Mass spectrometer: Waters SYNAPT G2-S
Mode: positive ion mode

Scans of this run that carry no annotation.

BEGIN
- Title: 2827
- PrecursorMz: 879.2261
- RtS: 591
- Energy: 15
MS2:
84.081 ... 55
119.050 ... 43
129.102 ... 64
237.735 ... 61
436.073 ... 55
586.711 ... 38
665.798 ... 49
725.135 ... 38
742.392 ... 68
745.870 ... 47
772.501 ... 45
787.210 ... 65
788.889 ... 42
799.650 ... 65
805.480 ... 71
805.784 ... 100
832.108 ... 54
833.213 ... 41
833.806 ... 41
834.064 ... 49
844.203 ... 41
857.454 ... 52
864.474 ... 72
865.270 ... 83
867.255 ... 38
871.349 ... 77
873.645 ... 45
875.610 ... 74
END

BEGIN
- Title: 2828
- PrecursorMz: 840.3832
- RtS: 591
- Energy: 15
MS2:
70.065 ... 45
84.080 ... 41
86.097 ... 42
115.086 ... 44
273.204 ... 40
629.076 ... 62
666.040 ... 62
669.484 ... 59
692.815 ... 41
719.009 ... 62
721.546 ... 49
731.472 ... 48
750.968 ... 89
755.244 ... 72
768.408 ... 86
772.411 ... 58
782.639 ... 73
791.258 ... 49
792.580 ... 39
799.327 ... 68
805.430 ... 85
805.753 ... 42
809.057 ... 49
814.000 ... 61
814.976 ... 76
815.815 ... 74
830.023 ... 44
830.799 ... 100
END

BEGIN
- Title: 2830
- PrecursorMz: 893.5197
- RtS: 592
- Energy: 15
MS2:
73.936 ... 47
75.901 ... 45
118.949 ... 35
297.259 ... 48
435.929 ... 38
748.815 ... 45
752.342 ... 50
772.789 ... 36
775.169 ... 51
787.920 ... 56
796.387 ... 63
797.341 ... 42
809.013 ... 67
816.618 ... 82
823.644 ... 49
840.756 ... 100
842.729 ... 65
847.767 ... 56
849.216 ... 44
852.891 ... 73
855.945 ... 46
861.918 ... 63
866.341 ... 48
870.244 ... 69
873.115 ... 54
875.418 ... 56
876.076 ... 65
888.727 ... 41
END

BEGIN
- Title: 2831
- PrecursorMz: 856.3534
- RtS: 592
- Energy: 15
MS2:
70.066 ... 58
91.052 ... 36
120.079 ... 49
181.061 ... 100
629.010 ... 55
683.353 ... 45
715.942 ... 36
722.407 ... 36
736.137 ... 36
743.223 ... 52
746.608 ... 44
750.569 ... 35
755.028 ... 41
755.136 ... 41
764.908 ... 62
789.494 ... 61
794.020 ... 38
799.632 ... 88
800.655 ... 36
804.280 ... 50
808.137 ... 71
822.625 ... 45
837.349 ... 53
841.883 ... 71
842.930 ... 54
849.265 ... 43
849.303 ... 70
853.031 ... 55
END

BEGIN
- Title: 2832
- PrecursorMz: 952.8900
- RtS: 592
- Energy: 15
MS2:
86.024 ... 32
674.491 ... 77
755.743 ... 39
788.811 ... 41
790.772 ... 33
801.732 ... 43
832.541 ... 30
853.123 ... 31
871.546 ... 33
889.345 ... 30
904.035 ... 42
904.125 ... 33
911.667 ... 43
913.529 ... 37
914.887 ... 38
918.743 ... 40
920.611 ... 38
920.889 ... 40
940.235 ... 64
941.230 ... 35
942.008 ... 100
943.102 ... 32
944.951 ... 52
948.203 ... 30
949.338 ... 32
950.065 ... 31
950.960 ... 33
951.198 ... 53
END

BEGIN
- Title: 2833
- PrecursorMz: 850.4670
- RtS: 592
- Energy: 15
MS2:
86.096 ... 24
120.080 ... 34
183.112 ... 16
268.799 ... 100
623.358 ... 17
634.298 ... 15
700.391 ... 20
704.871 ... 29
729.349 ... 15
745.844 ... 21
764.610 ... 16
767.908 ... 33
783.897 ... 15
785.754 ... 16
789.135 ... 14
791.805 ... 22
797.207 ... 22
801.025 ... 21
802.196 ... 23
802.771 ... 41
803.030 ... 25
810.520 ... 52
810.691 ... 16
817.340 ... 29
829.776 ... 17
835.223 ... 18
839.008 ... 14
843.337 ... 15
END

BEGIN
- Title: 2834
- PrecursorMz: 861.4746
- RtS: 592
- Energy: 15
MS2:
86.096 ... 47
162.101 ... 40
174.088 ... 41
567.746 ... 86
669.039 ... 50
670.662 ... 43
676.267 ... 100
699.849 ... 55
749.816 ... 42
752.560 ... 58
776.903 ... 64
777.662 ... 47
794.581 ... 77
796.752 ... 96
813.480 ... 97
815.258 ... 53
816.165 ... 58
821.091 ... 44
829.583 ... 52
833.742 ... 47
834.685 ... 89
835.458 ... 79
836.190 ... 43
838.425 ... 56
842.701 ... 50
846.445 ... 58
853.197 ... 41
857.461 ... 48
END

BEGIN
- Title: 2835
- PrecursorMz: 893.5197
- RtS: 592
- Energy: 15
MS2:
86.096 ... 31
110.070 ... 37
129.102 ... 26
136.076 ... 30
670.796 ... 24
748.909 ... 26
769.404 ... 33
790.256 ... 24
794.155 ... 35
795.191 ... 39
795.382 ... 31
801.966 ... 38
814.318 ... 25
822.991 ... 60
824.488 ... 24
832.213 ... 36
833.651 ... 35
833.787 ... 25
847.353 ... 28
849.014 ... 48
852.730 ... 100
863.268 ... 32
863.952 ... 36
865.428 ... 27
868.154 ... 31
879.469 ... 46
888.805 ... 50
889.223 ... 54
END

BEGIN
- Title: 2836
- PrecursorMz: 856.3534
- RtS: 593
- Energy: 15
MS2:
86.097 ... 41
120.082 ... 61
512.222 ... 37
524.057 ... 73
577.073 ... 39
611.374 ... 39
641.687 ... 51
696.718 ... 100
735.737 ... 47
740.493 ... 52
760.737 ... 52
763.517 ... 45
766.948 ... 60
775.850 ... 43
777.150 ... 43
788.402 ... 39
790.260 ... 62
796.373 ... 43
806.286 ... 63
813.042 ... 37
824.071 ... 38
833.118 ... 56
837.116 ... 54
838.297 ... 97
841.567 ... 38
843.289 ... 90
850.031 ... 61
854.692 ... 67
END

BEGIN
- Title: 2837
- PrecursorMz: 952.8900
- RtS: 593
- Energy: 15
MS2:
120.081 ... 53
742.880 ... 61
745.032 ... 89
766.939 ... 58
787.408 ... 68
792.199 ... 88
835.886 ... 79
852.831 ... 71
861.542 ... 54
865.888 ... 58
873.955 ... 61
875.371 ... 88
880.863 ... 100
909.418 ... 81
914.035 ... 64
921.622 ... 54
929.106 ... 74
931.253 ... 59
936.753 ... 75
937.043 ... 69
938.953 ... 79
939.032 ... 60
942.122 ... 57
942.567 ... 76
946.722 ... 54
948.981 ... 69
950.225 ... 75
951.029 ... 68
END

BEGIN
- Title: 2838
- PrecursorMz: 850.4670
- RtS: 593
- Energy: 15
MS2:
129.103 ... 43
528.775 ... 27
593.689 ... 29
633.859 ... 27
660.543 ... 38
669.550 ... 32
673.067 ... 28
686.724 ... 38
695.968 ... 41
702.348 ... 100
704.705 ... 37
727.549 ... 46
755.461 ... 60
758.896 ... 35
763.538 ... 42
773.169 ... 52
774.053 ... 47
775.183 ... 31
779.840 ... 27
784.752 ... 75
792.421 ... 50
802.915 ... 34
803.490 ... 28
817.024 ... 32
817.565 ... 34
822.622 ... 28
847.636 ... 30
848.849 ... 36
END

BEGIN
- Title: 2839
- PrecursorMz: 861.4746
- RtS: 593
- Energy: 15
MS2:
120.081 ... 26
129.102 ... 40
469.251 ... 100
510.227 ... 25
535.344 ... 19
600.318 ... 31
612.667 ... 20
646.097 ... 24
744.611 ... 24
750.699 ... 22
756.649 ... 47
774.240 ... 31
775.147 ... 28
783.805 ... 49
784.087 ... 53
796.548 ... 21
800.085 ... 20
802.313 ... 28
815.878 ... 40
827.058 ... 48
828.911 ... 32
845.438 ... 21
846.424 ... 25
846.552 ... 26
850.540 ... 50
851.927 ... 43
859.592 ... 24
861.465 ... 32
END

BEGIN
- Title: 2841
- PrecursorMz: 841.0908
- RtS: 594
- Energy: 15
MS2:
112.102 ... 32
247.964 ... 31
685.524 ... 33
714.175 ... 41
746.317 ... 56
756.293 ... 51
757.528 ... 37
760.603 ... 52
773.329 ... 84
773.441 ... 32
773.487 ... 69
782.309 ... 95
789.887 ... 92
790.205 ... 38
796.733 ... 37
802.444 ... 36
804.066 ... 39
806.289 ... 41
808.646 ... 32
814.448 ... 56
822.235 ... 35
822.401 ... 52
828.489 ... 30
829.135 ... 32
832.371 ... 100
834.125 ... 49
839.240 ... 31
839.450 ... 30
END

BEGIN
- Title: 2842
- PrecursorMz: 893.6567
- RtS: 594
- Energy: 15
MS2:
81.049 ... 100
84.080 ... 26
755.569 ... 25
756.548 ... 28
783.156 ... 29
795.935 ... 29
810.157 ... 27
810.836 ... 36
815.211 ... 47
825.088 ... 24
828.447 ... 26
850.898 ... 42
854.452 ... 44
856.271 ... 24
859.744 ... 24
864.669 ... 29
867.320 ... 27
870.221 ... 44
878.148 ... 43
878.264 ... 33
885.000 ... 31
885.188 ... 25
886.203 ... 31
889.956 ... 34
890.574 ... 49
891.183 ... 43
891.199 ... 30
892.030 ... 35
END

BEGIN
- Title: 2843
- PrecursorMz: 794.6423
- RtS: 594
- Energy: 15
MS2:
84.045 ... 56
84.081 ... 72
110.072 ... 49
120.081 ... 47
129.102 ... 73
129.925 ... 70
136.076 ... 46
295.869 ... 50
434.497 ... 56
534.293 ... 47
641.337 ... 76
644.701 ... 43
648.018 ... 61
698.920 ... 62
703.187 ... 42
718.313 ... 100
722.504 ... 48
741.640 ... 50
741.882 ... 76
741.944 ... 42
746.230 ... 48
758.599 ... 46
767.898 ... 48
775.486 ... 91
776.904 ... 44
779.394 ... 74
787.794 ... 63
787.831 ... 67
END

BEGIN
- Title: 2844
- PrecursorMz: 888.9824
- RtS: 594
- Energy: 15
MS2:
84.082 ... 41
120.080 ... 43
129.100 ... 55
136.076 ... 43
264.136 ... 49
611.615 ... 45
618.687 ... 60
676.073 ... 41
738.074 ... 45
747.532 ... 90
758.503 ... 57
773.837 ... 96
776.161 ... 39
777.327 ... 46
783.523 ... 61
796.650 ... 46
800.012 ... 50
825.906 ... 47
831.194 ... 100
853.413 ... 39
853.625 ... 56
860.132 ... 55
861.655 ... 62
867.042 ... 44
869.103 ... 53
875.959 ... 55
883.843 ... 43
887.273 ... 62
END

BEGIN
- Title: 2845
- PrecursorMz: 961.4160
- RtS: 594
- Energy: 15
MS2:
677.044 ... 35
749.309 ... 58
788.543 ... 28
791.276 ... 30
792.458 ... 27
806.667 ... 40
807.816 ... 37
823.255 ... 39
827.689 ... 29
835.466 ... 28
840.572 ... 50
841.929 ... 100
863.521 ... 64
874.879 ... 39
896.688 ... 31
900.888 ... 29
906.856 ... 36
909.633 ... 27
909.722 ... 33
909.811 ... 34
910.837 ... 39
937.500 ... 37
940.491 ... 31
945.761 ... 27
947.828 ... 54
954.024 ... 32
954.416 ... 40
958.348 ... 32
END

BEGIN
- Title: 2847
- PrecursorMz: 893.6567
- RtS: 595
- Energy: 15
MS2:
86.097 ... 27
120.081 ... 76
717.938 ... 28
739.393 ... 29
745.852 ... 27
759.805 ... 68
760.570 ... 48
774.056 ... 48
791.195 ... 29
796.127 ... 31
806.622 ... 30
820.286 ... 29
820.776 ... 74
822.464 ... 36
838.131 ... 27
864.224 ... 42
865.065 ... 41
874.270 ... 46
874.379 ... 100
876.445 ... 27
878.044 ... 31
878.451 ... 29
880.204 ... 44
885.471 ... 27
886.945 ... 32
890.475 ... 35
891.540 ... 33
892.052 ... 46
END

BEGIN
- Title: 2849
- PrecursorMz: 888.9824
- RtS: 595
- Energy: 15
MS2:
129.103 ... 44
136.076 ... 61
548.266 ... 38
618.118 ... 38
653.521 ... 99
665.858 ... 44
710.872 ... 59
717.340 ... 39
744.916 ... 49
778.673 ... 49
784.986 ... 54
787.058 ... 74
788.905 ... 70
792.847 ... 40
799.811 ... 37
806.988 ... 47
813.106 ... 41
826.309 ... 85
843.884 ... 100
847.084 ... 55
852.467 ... 42
853.401 ... 39
854.922 ... 52
865.974 ... 40
880.269 ... 75
880.506 ... 78
885.930 ... 39
887.049 ... 61
END

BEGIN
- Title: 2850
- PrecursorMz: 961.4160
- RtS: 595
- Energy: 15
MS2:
129.103 ... 39
783.393 ... 39
805.120 ... 32
806.720 ... 37
806.846 ... 62
820.779 ... 63
826.626 ... 36
852.563 ... 78
855.542 ... 36
859.575 ... 49
859.634 ... 34
868.249 ... 37
872.258 ... 46
874.420 ... 70
881.873 ... 65
891.231 ... 54
911.853 ... 100
913.992 ... 73
915.453 ... 44
921.035 ... 84
925.864 ... 33
927.967 ... 35
929.536 ... 44
946.681 ... 36
955.429 ... 34
957.259 ... 33
957.884 ... 37
959.514 ... 41
END

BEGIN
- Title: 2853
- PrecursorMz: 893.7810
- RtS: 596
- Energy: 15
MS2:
120.079 ... 56
129.102 ... 47
373.877 ... 67
698.843 ... 55
724.010 ... 64
764.386 ... 61
798.883 ... 69
808.171 ... 44
817.427 ... 50
819.288 ... 54
825.612 ... 42
830.811 ... 43
838.471 ... 49
849.734 ... 63
856.378 ... 87
865.920 ... 41
869.368 ... 42
871.347 ... 74
877.190 ... 87
878.840 ... 41
880.291 ... 41
882.187 ... 60
885.799 ... 58
886.966 ... 46
887.615 ... 41
889.541 ... 44
889.714 ... 100
893.774 ... 43
END

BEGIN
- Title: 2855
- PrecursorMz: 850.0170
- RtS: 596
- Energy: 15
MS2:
84.080 ... 10
122.121 ... 100
129.103 ... 10
159.090 ... 11
289.016 ... 26
475.708 ... 14
673.632 ... 16
686.626 ... 13
713.119 ... 10
714.911 ... 12
726.688 ... 13
728.352 ... 15
739.188 ... 13
745.832 ... 11
758.343 ... 18
764.422 ... 10
771.617 ... 14
782.075 ... 11
793.691 ... 12
796.196 ... 13
803.351 ... 15
809.566 ... 15
814.571 ... 17
823.418 ... 20
846.177 ... 19
846.228 ... 14
847.341 ... 56
850.021 ... 12
END

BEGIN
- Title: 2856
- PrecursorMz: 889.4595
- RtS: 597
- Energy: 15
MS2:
120.079 ... 26
645.332 ... 23
647.367 ... 38
657.349 ... 33
684.207 ... 36
699.003 ... 40
726.344 ... 23
756.704 ... 68
783.995 ... 24
804.180 ... 75
807.325 ... 39
807.862 ... 23
815.129 ... 65
823.259 ... 46
823.820 ... 28
824.297 ... 30
825.546 ... 23
827.658 ... 28
835.634 ... 26
840.865 ... 46
861.606 ... 26
869.214 ... 100
870.715 ... 31
871.244 ... 23
874.521 ... 33
879.864 ... 46
883.142 ... 92
885.071 ... 41
END

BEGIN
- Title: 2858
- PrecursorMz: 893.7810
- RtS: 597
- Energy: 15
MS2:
72.083 ... 43
86.097 ... 45
120.080 ... 64
129.103 ... 47
446.894 ... 36
447.375 ... 51
544.485 ... 50
623.773 ... 36
674.388 ... 47
707.354 ... 56
717.927 ... 37
742.725 ... 70
806.711 ... 42
812.236 ... 41
817.938 ... 57
831.072 ... 49
849.166 ... 48
853.146 ... 42
867.114 ... 81
870.377 ... 60
877.945 ... 37
880.545 ... 100
880.818 ... 43
880.901 ... 64
886.418 ... 50
888.056 ... 74
889.512 ... 47
891.599 ... 67
END

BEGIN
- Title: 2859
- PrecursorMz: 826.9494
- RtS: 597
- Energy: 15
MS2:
84.078 ... 39
136.074 ... 50
531.593 ... 66
540.787 ... 41
583.910 ... 42
629.029 ... 40
648.123 ... 45
681.036 ... 42
684.505 ... 62
696.098 ... 40
696.381 ... 59
701.158 ... 41
709.431 ... 44
716.095 ... 41
748.789 ... 73
755.449 ... 55
773.735 ... 85
776.298 ... 55
779.433 ... 54
782.151 ... 49
788.512 ... 100
796.716 ... 41
798.207 ... 54
800.409 ... 71
802.610 ... 59
802.663 ... 45
809.374 ... 49
825.247 ... 41
END

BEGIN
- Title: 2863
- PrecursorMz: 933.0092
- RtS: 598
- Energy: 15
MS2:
740.309 ... 63
781.467 ... 49
782.844 ... 41
799.601 ... 60
828.483 ... 58
828.522 ... 100
829.393 ... 56
835.785 ... 44
842.370 ... 70
844.982 ... 59
853.293 ... 50
865.186 ... 58
866.620 ... 51
876.899 ... 45
884.772 ... 40
889.432 ... 44
890.046 ... 49
890.079 ... 41
894.250 ... 43
895.641 ... 64
896.815 ... 41
899.908 ... 92
910.003 ... 41
919.169 ... 60
919.223 ... 70
922.176 ... 41
923.093 ... 75
926.516 ... 81
END

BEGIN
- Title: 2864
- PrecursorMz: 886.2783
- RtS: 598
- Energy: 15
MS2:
120.082 ... 26
385.271 ... 100
622.345 ... 35
672.379 ... 34
681.267 ... 25
687.386 ... 32
699.066 ... 24
702.385 ... 49
719.385 ... 29
731.443 ... 28
751.825 ... 28
798.867 ... 50
812.176 ... 41
823.079 ... 26
824.742 ... 52
825.417 ... 25
830.828 ... 31
836.253 ... 26
847.241 ... 29
849.579 ... 29
850.413 ... 27
852.668 ... 27
855.211 ... 46
863.535 ... 54
866.919 ... 44
871.468 ... 27
872.163 ... 25
882.576 ... 46
END

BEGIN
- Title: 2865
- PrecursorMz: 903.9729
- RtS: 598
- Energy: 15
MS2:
172.072 ... 27
178.835 ... 100
273.173 ... 37
590.666 ... 34
595.265 ... 31
724.559 ... 27
737.704 ... 38
748.398 ... 27
763.930 ... 50
783.228 ... 22
798.852 ... 25
799.522 ... 28
803.552 ... 49
805.101 ... 67
816.064 ... 26
831.334 ... 38
846.431 ... 24
853.415 ... 27
856.721 ... 37
871.716 ... 58
872.955 ... 34
876.898 ... 31
883.752 ... 59
885.386 ... 44
888.032 ... 69
892.333 ... 31
898.226 ... 26
899.015 ... 35
END

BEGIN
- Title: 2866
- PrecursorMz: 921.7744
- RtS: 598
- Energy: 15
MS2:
84.080 ... 25
379.459 ... 23
639.694 ... 33
681.682 ... 21
696.396 ... 22
722.108 ... 38
799.942 ... 27
806.725 ... 23
811.640 ... 39
839.674 ... 23
848.014 ... 40
856.519 ... 25
860.702 ... 25
861.109 ... 27
866.111 ... 42
866.413 ... 42
884.038 ... 29
886.908 ... 74
892.427 ... 44
895.045 ... 28
896.897 ... 26
898.612 ... 100
904.245 ... 35
906.317 ... 24
907.350 ... 23
910.599 ... 34
914.230 ... 29
916.994 ... 30
END

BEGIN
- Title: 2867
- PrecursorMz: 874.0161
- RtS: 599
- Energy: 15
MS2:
84.081 ... 47
371.205 ... 30
508.064 ... 36
547.080 ... 28
572.544 ... 28
587.958 ... 24
645.979 ... 100
685.814 ... 26
691.616 ... 24
726.406 ... 24
730.784 ... 25
754.521 ... 27
758.410 ... 30
806.963 ... 35
807.225 ... 43
815.464 ... 26
816.818 ... 26
828.638 ... 29
835.295 ... 29
836.044 ... 25
838.702 ... 39
839.644 ... 26
845.037 ... 45
850.563 ... 23
859.985 ... 47
866.719 ... 30
871.469 ... 56
872.455 ... 23
END

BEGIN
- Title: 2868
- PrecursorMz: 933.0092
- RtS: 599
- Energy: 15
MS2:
90.866 ... 100
270.032 ... 43
350.712 ... 40
765.000 ... 32
765.413 ... 34
788.611 ... 32
794.748 ... 43
801.870 ... 68
802.196 ... 39
804.416 ... 30
807.112 ... 54
827.819 ... 49
828.223 ... 35
844.740 ... 61
857.885 ... 38
868.437 ... 44
877.813 ... 38
882.090 ... 36
885.979 ... 30
889.055 ... 41
892.454 ... 34
895.837 ... 46
899.388 ... 65
903.783 ... 40
907.227 ... 73
919.829 ... 37
922.091 ... 34
926.217 ... 30
END

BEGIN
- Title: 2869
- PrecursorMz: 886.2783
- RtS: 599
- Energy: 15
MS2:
86.097 ... 40
228.102 ... 39
241.081 ... 41
503.262 ... 35
554.327 ... 35
706.343 ... 34
738.875 ... 38
751.198 ... 44
752.703 ... 47
755.813 ... 44
772.591 ... 96
785.018 ... 32
792.222 ... 34
794.502 ... 39
795.669 ... 34
812.978 ... 42
814.420 ... 100
817.903 ... 45
839.666 ... 32
846.749 ... 36
847.323 ... 90
854.326 ... 83
857.217 ... 36
866.622 ... 39
873.535 ... 42
881.726 ... 32
882.211 ... 33
883.243 ... 56
END

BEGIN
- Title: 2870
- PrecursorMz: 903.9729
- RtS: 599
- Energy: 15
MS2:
420.187 ... 46
607.011 ... 37
631.891 ... 46
684.561 ... 38
735.688 ... 50
754.883 ... 48
763.840 ... 57
781.101 ... 64
781.889 ... 100
791.403 ... 34
794.199 ... 40
798.915 ... 58
812.769 ... 74
813.299 ... 52
829.939 ... 46
849.897 ... 71
854.143 ... 35
856.833 ... 36
867.576 ... 43
870.450 ... 43
878.234 ... 48
879.434 ... 38
881.223 ... 39
888.316 ... 35
890.302 ... 34
891.231 ... 40
897.293 ... 63
901.415 ... 52
END

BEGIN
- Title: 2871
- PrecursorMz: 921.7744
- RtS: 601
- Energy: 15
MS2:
120.082 ... 100
129.101 ... 48
159.092 ... 48
250.081 ... 44
284.975 ... 51
485.278 ... 43
589.333 ... 46
645.223 ... 72
718.713 ... 55
722.066 ... 48
722.590 ... 44
766.288 ... 58
795.360 ... 67
805.094 ... 53
812.195 ... 49
813.894 ... 57
835.425 ... 44
850.084 ... 59
857.896 ... 70
866.026 ... 46
870.180 ... 57
877.240 ... 53
879.791 ... 99
880.403 ... 79
883.565 ... 72
885.515 ... 45
894.849 ... 42
914.043 ... 58
END

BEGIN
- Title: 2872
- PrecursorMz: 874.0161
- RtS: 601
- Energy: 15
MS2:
114.126 ... 41
201.125 ... 54
215.104 ... 39
241.136 ... 40
283.097 ... 37
395.728 ... 53
581.753 ... 59
605.337 ... 46
609.798 ... 38
624.492 ... 45
644.997 ... 57
660.462 ... 100
684.921 ... 43
698.854 ... 39
699.764 ... 68
725.634 ... 64
752.714 ... 42
782.900 ... 40
807.780 ... 38
822.384 ... 48
825.593 ... 89
826.603 ... 53
829.451 ... 45
846.660 ... 65
861.793 ... 37
862.454 ... 52
868.369 ... 82
869.143 ... 52
END

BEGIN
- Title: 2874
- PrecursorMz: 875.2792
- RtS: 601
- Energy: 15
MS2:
81.868 ... 49
108.145 ... 70
117.921 ... 39
216.972 ... 30
458.441 ... 36
646.298 ... 48
708.522 ... 63
737.795 ... 62
774.412 ... 77
786.655 ... 44
809.706 ... 33
820.204 ... 37
826.758 ... 72
829.632 ... 100
831.320 ... 44
838.198 ... 56
838.664 ... 63
839.182 ... 38
841.082 ... 35
841.427 ... 80
846.482 ... 86
851.358 ... 49
853.376 ... 44
857.736 ... 30
858.825 ... 39
861.828 ... 38
868.671 ... 32
871.529 ... 40
END

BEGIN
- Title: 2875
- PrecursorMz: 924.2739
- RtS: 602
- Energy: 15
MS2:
70.066 ... 77
174.966 ... 77
244.003 ... 85
249.162 ... 44
368.671 ... 64
532.281 ... 42
628.367 ... 40
714.955 ... 94
740.521 ... 40
780.649 ... 42
788.782 ... 76
790.563 ... 43
800.242 ... 47
803.242 ... 46
810.467 ... 68
816.921 ... 58
820.398 ... 47
822.164 ... 45
828.474 ... 53
852.820 ... 89
855.472 ... 49
874.618 ... 39
877.346 ... 50
880.421 ... 48
886.797 ... 59
894.639 ... 100
896.026 ... 98
917.879 ... 76
END

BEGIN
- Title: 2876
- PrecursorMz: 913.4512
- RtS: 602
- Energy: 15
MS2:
86.096 ... 26
548.283 ... 30
559.308 ... 31
646.539 ... 31
649.007 ... 32
734.989 ... 39
746.957 ... 40
756.494 ... 89
758.678 ... 42
775.423 ... 29
787.031 ... 27
791.421 ... 51
819.270 ... 30
852.920 ... 27
871.599 ... 42
872.082 ... 26
876.628 ... 58
876.710 ... 52
877.072 ... 50
879.268 ... 28
881.572 ... 100
887.551 ... 45
891.164 ... 32
892.480 ... 33
895.394 ... 25
897.159 ... 35
906.027 ... 48
906.192 ... 61
END

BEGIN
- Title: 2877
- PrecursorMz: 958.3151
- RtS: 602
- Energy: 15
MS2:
86.097 ... 40
126.098 ... 50
705.131 ... 34
719.794 ... 27
741.933 ... 100
746.297 ... 40
804.041 ... 31
813.408 ... 29
822.459 ... 28
826.331 ... 52
828.148 ... 42
830.036 ... 45
841.305 ... 37
853.354 ... 28
860.695 ... 45
881.931 ... 73
890.451 ... 33
890.633 ... 37
892.303 ... 32
893.552 ... 60
893.763 ... 74
917.689 ... 37
941.720 ... 37
941.820 ... 55
947.510 ... 30
948.918 ... 39
949.710 ... 34
955.851 ... 28
END

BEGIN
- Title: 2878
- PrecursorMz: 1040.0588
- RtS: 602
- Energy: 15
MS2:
630.029 ... 23
661.344 ... 38
691.366 ... 19
738.781 ... 33
791.122 ... 20
829.739 ... 20
830.378 ... 19
863.481 ... 36
869.022 ... 20
869.619 ... 38
878.583 ... 32
891.960 ... 22
898.351 ... 55
901.008 ... 30
910.445 ... 19
924.822 ... 21
929.446 ... 23
952.886 ... 22
954.405 ... 22
954.812 ... 30
966.359 ... 43
980.343 ... 35
1009.364 ... 36
1011.749 ... 100
1012.512 ... 20
1024.339 ... 33
1027.669 ... 30
1030.221 ... 26
END

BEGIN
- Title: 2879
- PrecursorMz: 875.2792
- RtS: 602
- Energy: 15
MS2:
110.072 ... 43
193.108 ... 39
263.102 ... 36
284.840 ... 34
565.322 ... 32
633.830 ... 32
647.362 ... 46
655.950 ... 49
709.538 ... 33
712.786 ... 53
712.802 ... 100
738.389 ... 42
750.129 ... 53
782.217 ... 69
790.612 ... 40
817.093 ... 32
821.969 ... 59
827.632 ... 49
839.945 ... 60
842.019 ... 63
842.725 ... 38
845.983 ... 35
856.808 ... 43
862.895 ... 51
870.419 ... 47
870.685 ... 37
873.020 ... 34
873.168 ... 68
END

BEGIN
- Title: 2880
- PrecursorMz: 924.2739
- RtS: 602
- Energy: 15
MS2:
84.080 ... 42
223.071 ... 42
592.296 ... 40
632.329 ... 50
751.404 ... 41
753.429 ... 55
756.765 ... 44
764.522 ... 52
769.510 ... 57
784.625 ... 35
800.759 ... 84
815.435 ... 35
829.432 ... 46
855.069 ... 100
862.216 ... 47
864.098 ... 46
864.421 ... 47
866.148 ... 55
867.923 ... 36
876.191 ... 38
884.926 ... 35
887.238 ... 39
893.311 ... 35
894.131 ... 59
897.016 ... 35
917.682 ... 72
918.305 ... 46
922.316 ... 41
END

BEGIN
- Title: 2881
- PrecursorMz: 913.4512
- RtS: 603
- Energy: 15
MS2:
96.079 ... 17
136.075 ... 17
298.315 ... 100
496.907 ... 26
679.458 ... 29
705.160 ... 24
712.514 ... 18
741.210 ... 28
776.594 ... 29
811.398 ... 25
814.207 ... 17
822.133 ... 32
823.011 ... 33
828.431 ... 22
831.806 ... 26
835.422 ... 24
836.889 ... 25
849.737 ... 27
851.436 ... 18
852.687 ... 21
866.208 ... 17
874.912 ... 26
879.179 ... 43
888.319 ... 18
893.009 ... 47
893.883 ... 49
897.000 ... 20
899.034 ... 24
END

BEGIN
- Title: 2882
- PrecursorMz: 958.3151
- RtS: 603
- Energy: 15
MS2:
86.096 ... 36
129.102 ... 24
641.322 ... 24
665.683 ... 24
674.368 ... 24
704.651 ... 36
728.525 ... 29
752.047 ... 25
768.100 ... 24
779.233 ... 24
779.693 ... 65
802.657 ... 27
813.439 ... 29
815.436 ... 29
815.554 ... 46
824.761 ... 43
839.136 ... 40
863.025 ... 53
883.551 ... 25
896.518 ... 39
899.424 ... 64
914.619 ... 31
926.929 ... 100
927.714 ... 27
931.779 ... 25
940.906 ... 59
941.665 ... 24
951.350 ... 52
END

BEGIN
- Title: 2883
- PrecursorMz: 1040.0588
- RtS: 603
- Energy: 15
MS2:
173.095 ... 13
222.239 ... 34
387.319 ... 100
570.645 ... 12
737.404 ... 21
760.967 ... 13
802.051 ... 15
803.440 ... 14
830.051 ... 23
844.867 ... 12
857.697 ... 12
867.075 ... 12
867.415 ... 16
888.130 ... 16
890.295 ... 14
891.683 ... 18
903.238 ... 13
913.716 ... 21
921.220 ... 11
931.741 ... 17
931.986 ... 13
956.506 ... 22
958.104 ... 14
978.676 ... 15
1001.791 ... 13
1029.258 ... 17
1031.805 ... 11
1035.080 ... 17
END

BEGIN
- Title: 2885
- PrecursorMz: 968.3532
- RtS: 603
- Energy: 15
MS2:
129.120 ... 52
768.943 ... 47
803.610 ... 84
811.900 ... 46
815.799 ... 86
817.470 ... 43
820.171 ... 41
859.918 ... 54
865.151 ... 42
869.111 ... 50
894.808 ... 100
901.885 ... 57
909.024 ... 43
916.511 ... 78
923.283 ... 93
924.482 ... 40
929.210 ... 41
929.852 ... 47
930.245 ... 47
931.399 ... 55
932.016 ... 46
935.640 ... 59
946.693 ... 45
948.840 ... 94
953.535 ... 49
956.539 ... 41
966.658 ... 48
966.709 ... 40
END

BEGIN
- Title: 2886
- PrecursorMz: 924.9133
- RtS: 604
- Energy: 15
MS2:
147.096 ... 41
271.983 ... 100
311.220 ... 77
534.212 ... 39
556.288 ... 44
558.011 ... 51
566.718 ... 50
738.378 ... 44
744.555 ... 49
746.199 ... 52
748.507 ... 39
764.559 ... 51
794.143 ... 55
803.338 ... 38
819.940 ... 38
830.932 ... 74
831.471 ... 98
864.599 ... 64
865.847 ... 47
877.067 ... 57
885.558 ... 52
897.384 ... 52
899.978 ... 62
904.865 ... 58
907.936 ... 51
912.842 ... 47
913.291 ... 52
913.656 ... 38
END

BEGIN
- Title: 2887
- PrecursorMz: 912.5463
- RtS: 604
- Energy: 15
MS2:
120.081 ... 49
136.076 ... 45
209.216 ... 47
582.973 ... 37
687.077 ... 30
724.387 ... 28
729.212 ... 36
739.659 ... 34
742.231 ... 29
773.578 ... 27
788.678 ... 39
832.190 ... 32
834.215 ... 29
838.310 ... 43
844.372 ... 74
844.390 ... 35
861.452 ... 32
869.066 ... 36
872.477 ... 51
875.477 ... 35
890.619 ... 51
895.447 ... 100
896.496 ... 37
897.061 ... 48
906.053 ... 32
907.423 ... 28
908.667 ... 46
910.268 ... 32
END

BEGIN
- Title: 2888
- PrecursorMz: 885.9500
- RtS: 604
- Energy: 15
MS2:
209.101 ... 39
326.665 ... 100
471.995 ... 46
648.096 ... 34
661.636 ... 42
667.372 ... 61
674.323 ... 46
677.108 ... 54
692.027 ... 39
695.603 ... 46
697.127 ... 48
701.370 ... 48
723.113 ... 45
733.968 ... 64
749.185 ... 71
752.178 ... 47
760.125 ... 61
771.895 ... 38
780.524 ... 43
800.933 ... 41
813.071 ... 39
838.413 ... 41
841.097 ... 39
856.201 ... 38
871.208 ... 63
872.788 ... 40
878.496 ... 51
883.018 ... 67
END

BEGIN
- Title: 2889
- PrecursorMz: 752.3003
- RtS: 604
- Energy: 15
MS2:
84.079 ... 43
159.088 ... 47
169.095 ... 48
185.130 ... 32
216.095 ... 34
224.113 ... 32
239.155 ... 37
247.906 ... 58
270.125 ... 35
282.107 ... 34
399.000 ... 41
452.277 ... 32
454.220 ... 32
494.787 ... 39
551.385 ... 39
569.950 ... 31
570.123 ... 36
631.911 ... 45
638.484 ... 52
657.860 ... 34
665.369 ... 48
674.487 ... 100
712.898 ... 45
713.781 ... 45
718.437 ... 51
737.430 ... 39
739.076 ... 40
747.902 ... 62
END

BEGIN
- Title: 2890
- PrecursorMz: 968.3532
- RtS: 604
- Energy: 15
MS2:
129.104 ... 37
662.317 ... 46
678.792 ... 40
716.847 ... 35
731.245 ... 45
738.675 ... 43
740.534 ... 55
753.570 ... 40
758.665 ... 63
762.375 ... 50
779.650 ... 38
788.065 ... 100
802.672 ... 43
812.423 ... 67
824.064 ... 53
824.730 ... 41
828.652 ... 93
832.430 ... 44
871.116 ... 72
887.051 ... 70
888.024 ... 59
899.656 ... 47
942.572 ... 62
942.775 ... 66
943.091 ... 40
955.459 ... 75
959.672 ... 42
963.206 ... 36
END
